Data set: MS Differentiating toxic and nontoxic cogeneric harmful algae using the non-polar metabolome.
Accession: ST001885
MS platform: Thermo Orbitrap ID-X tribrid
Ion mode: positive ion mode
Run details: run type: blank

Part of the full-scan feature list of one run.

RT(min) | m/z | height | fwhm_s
1.12 | 374.342 | 1.6e5 | 11
1.12 | 343.209 | 1.4e5 | 4
1.12 | 543.393 | 6.3e4 | 3
1.12 | 409.280 | 5.2e4 | 4
1.12 | 554.390 | 5.1e4 | 8
1.13 | 321.227 | 2.4e5 | 3
1.13 | 338.254 | 2.4e5 | 4
1.13 | 365.253 | 1.8e5 | 3
1.13 | 431.261 | 8.4e4 | 3
1.13 | 322.259 | 8.1e4 | 6
1.13 | 452.358 | 4.9e4 | 4
1.14 | 453.168 | 3.9e5 | 4
1.14 | 474.285 | 3.8e5 | 3
1.14 | 485.269 | 2.7e5 | 3
1.14 | 281.138 | 2.6e5 | 3
1.14 | 528.313 | 2.2e5 | 4
1.14 | 851.398 | 2.1e5 | 3
1.14 | 846.442 | 2.0e5 | 2
1.14 | 295.118 | 1.7e5 | 3
1.14 | 702.494 | 1.3e5 | 3
1.14 | 173.448 | 1.2e5 | 4
1.14 | 167.013 | 9.0e4 | 36
1.14 | 576.329 | 8.7e4 | 4
1.14 | 485.245 | 8.4e4 | 3
1.14 | 458.235 | 6.1e4 | 3
1.14 | 546.323 | 5.9e4 | 4
1.14 | 900.469 | 5.6e4 | 2
1.14 | 248.170 | 5.6e4 | 3
1.14 | 526.374 | 5.5e4 | 9
1.14 | 232.170 | 5.4e4 | 2
1.15 | 504.276 | 4.8e5 | 4
1.15 | 473.264 | 2.8e5 | 3
1.15 | 446.254 | 2.3e5 | 4
1.15 | 397.201 | 1.9e5 | 4
1.15 | 173.449 | 1.6e5 | 4
1.15 | 514.316 | 1.3e5 | 3
1.15 | 463.277 | 1.3e5 | 3
1.15 | 441.208 | 9.3e4 | 4
1.15 | 214.253 | 8.0e4 | 2
1.15 | 531.343 | 7.8e4 | 3
1.15 | 219.187 | 7.1e4 | 3
1.15 | 500.301 | 7.1e4 | 6
1.15 | 392.288 | 6.2e4 | 4
1.15 | 542.329 | 6.1e4 | 4
1.15 | 512.358 | 5.8e4 | 18
1.15 | 600.411 | 5.0e4 | 4
1.16 | 194.118 | 2.5e5 | 36
1.16 | 358.295 | 1.1e5 | 3
1.16 | 658.467 | 7.1e4 | 3
1.16 | 748.542 | 6.3e4 | 6
1.16 | 349.329 | 6.2e4 | 5
1.16 | 272.258 | 6.0e4 | 4
1.16 | 442.353 | 5.6e4 | 29
1.16 | 529.327 | 5.4e4 | 3
1.16 | 501.296 | 5.2e4 | 4
1.17 | 244.264 | 4.5e5 | 4
1.19 | 404.220 | 3.4e5 | 3
1.19 | 409.175 | 2.0e5 | 3
1.19 | 270.316 | 1.6e5 | 3
1.19 | 327.008 | 1.4e5 | 3
1.19 | 331.130 | 7.4e4 | 3
1.19 | 384.311 | 6.9e4 | 5
1.19 | 458.248 | 6.4e4 | 3
1.19 | 271.319 | 5.8e4 | 3
1.19 | 475.293 | 5.7e4 | 3
1.20 | 431.231 | 2.6e5 | 3
1.20 | 294.127 | 1.6e5 | 3
1.20 | 332.316 | 1.5e5 | 3
1.20 | 458.254 | 1.5e5 | 2
1.20 | 621.418 | 1.0e5 | 4
1.20 | 644.494 | 1.0e5 | 4
1.20 | 511.328 | 6.9e4 | 2
1.21 | 614.447 | 3.6e5 | 4
1.21 | 542.390 | 2.5e5 | 4
1.21 | 360.181 | 1.4e5 | 3
1.21 | 514.395 | 6.0e4 | 4
1.22 | 230.248 | 1.8e5 | 3
1.22 | 337.105 | 9.9e4 | 3
1.22 | 281.078 | 7.6e4 | 2
1.22 | 385.317 | 5.2e4 | 3
1.22 | 255.237 | 5.7e4 | 3
1.23 | 688.484 | 1.4e5 | 6
1.23 | 414.279 | 1.2e5 | 3
1.24 | 258.279 | 5.3e4 | 3
1.25 | 346.256 | 2.5e5 | 3
1.25 | 432.238 | 2.2e5 | 5
1.26 | 851.398 | 8.5e4 | 4
1.26 | 304.285 | 7.7e4 | 11
1.26 | 409.343 | 6.4e4 | 6
1.27 | 446.275 | 1.7e5 | 4
1.27 | 516.353 | 6.2e4 | 4
1.27 | 509.312 | 4.9e4 | 3
1.28 | 451.230 | 1.2e5 | 4
1.29 | 740.456 | 5.8e4 | 6
1.29 | 455.388 | 5.6e4 | 3
1.29 | 784.482 | 5.5e4 | 5
1.30 | 362.326 | 1.4e5 | 3
1.30 | 375.213 | 6.6e4 | 4
1.31 | 540.437 | 4.0e5 | 4
1.32 | 679.460 | 7.7e4 | 5
1.32 | 702.536 | 7.5e4 | 4
1.32 | 428.337 | 7.5e4 | 6
1.32 | 828.508 | 5.7e4 | 6
1.33 | 672.489 | 3.3e5 | 4
1.33 | 600.432 | 2.3e5 | 4
1.33 | 360.311 | 1.8e5 | 5
1.33 | 420.332 | 9.7e4 | 4
1.33 | 355.288 | 6.9e4 | 3
1.33 | 448.363 | 6.8e4 | 5
1.33 | 278.248 | 6.7e4 | 4
1.33 | 470.384 | 6.1e4 | 5
1.33 | 572.437 | 5.1e4 | 4
1.33 | 456.353 | 5.0e4 | 3
1.33 | 497.312 | 5.0e4 | 3
1.34 | 570.319 | 1.5e5 | 4
1.34 | 542.288 | 1.1e5 | 4
1.34 | 376.306 | 9.6e4 | 4
1.34 | 456.287 | 8.5e4 | 3
1.34 | 348.326 | 7.9e4 | 3
1.34 | 412.327 | 7.1e4 | 3
1.34 | 328.191 | 6.0e4 | 4
1.35 | 382.316 | 4.7e5 | 3
1.35 | 404.337 | 2.6e5 | 4
1.35 | 414.240 | 1.3e5 | 3
1.35 | 487.393 | 1.2e5 | 4
1.35 | 384.296 | 8.2e4 | 3
1.35 | 424.363 | 8.2e4 | 4
1.35 | 473.377 | 8.0e4 | 4
1.35 | 343.131 | 7.7e4 | 4
1.35 | 373.249 | 7.4e4 | 3
1.35 | 470.303 | 6.2e4 | 3
1.35 | 267.159 | 5.2e4 | 4
1.36 | 790.552 | 5.3e4 | 6
1.36 | 462.276 | 4.9e4 | 4
1.36 | 746.526 | 1.7e5 | 5
1.36 | 286.274 | 7.6e4 | 3
1.36 | 269.295 | 5.4e4 | 4
1.38 | 284.306 | 1.9e5 | 3
1.38 | 260.219 | 7.7e4 | 3
1.38 | 294.243 | 6.4e4 | 4
1.38 | 488.322 | 6.2e4 | 4
1.39 | 372.136 | 1.1e5 | 3
1.39 | 327.078 | 9.3e4 | 3
1.39 | 414.183 | 7.3e4 | 3
1.40 | 327.337 | 5.0e4 | 3
1.41 | 229.227 | 7.2e4 | 3
1.42 | 310.235 | 1.7e5 | 4
1.43 | 413.230 | 1.6e5 | 3
1.43 | 806.547 | 7.5e4 | 4
1.44 | 762.521 | 1.5e5 | 4
1.44 | 313.321 | 1.3e5 | 4
1.44 | 321.147 | 5.4e4 | 7
1.45 | 718.495 | 3.2e5 | 3
1.45 | 658.474 | 2.5e5 | 4
1.45 | 551.367 | 1.9e5 | 3
1.45 | 465.408 | 8.1e4 | 7
1.45 | 737.502 | 8.1e4 | 3
1.45 | 760.578 | 5.9e4 | 4
1.46 | 730.531 | 3.0e5 | 4
1.46 | 484.384 | 4.9e4 | 4
1.47 | 269.295 | 5.3e4 | 4
1.48 | 526.395 | 2.1e5 | 3
1.48 | 484.306 | 2.0e5 | 3
1.48 | 570.421 | 1.5e5 | 3
1.48 | 614.447 | 1.2e5 | 3
1.48 | 268.264 | 1.2e5 | 3
1.48 | 366.300 | 6.3e4 | 4
1.48 | 451.393 | 6.1e4 | 6
1.48 | 422.363 | 5.6e4 | 4
1.49 | 525.344 | 4.2e5 | 3
1.49 | 482.369 | 2.4e5 | 3
1.49 | 442.259 | 1.7e5 | 3
1.49 | 804.568 | 1.4e5 | 5
1.49 | 199.169 | 1.4e5 | 3
1.49 | 286.274 | 1.3e5 | 3
1.49 | 415.267 | 1.1e5 | 3
1.49 | 799.033 | 8.2e4 | 7
1.49 | 408.347 | 7.5e4 | 3
1.49 | 524.323 | 6.9e4 | 2
1.49 | 294.243 | 6.8e4 | 6
1.49 | 497.312 | 6.5e4 | 3
1.49 | 864.571 | 6.1e4 | 8
1.49 | 414.228 | 6.1e4 | 3
1.49 | 567.391 | 5.9e4 | 3
1.49 | 368.316 | 5.7e4 | 6
1.49 | 327.214 | 5.7e4 | 2
1.50 | 394.316 | 5.2e5 | 3
1.50 | 438.343 | 5.1e5 | 3
1.50 | 366.285 | 2.8e5 | 3
1.50 | 349.258 | 1.9e5 | 3
1.50 | 371.240 | 1.4e5 | 3
1.50 | 350.290 | 1.4e5 | 3
1.50 | 512.285 | 1.1e5 | 3
1.50 | 331.241 | 1.1e5 | 3
1.50 | 776.518 | 9.9e4 | 4
1.50 | 820.544 | 8.1e4 | 5
1.51 | 609.408 | 2.3e5 | 3
1.51 | 452.352 | 1.7e5 | 4
1.51 | 798.531 | 1.2e5 | 3
1.51 | 732.492 | 1.0e5 | 3
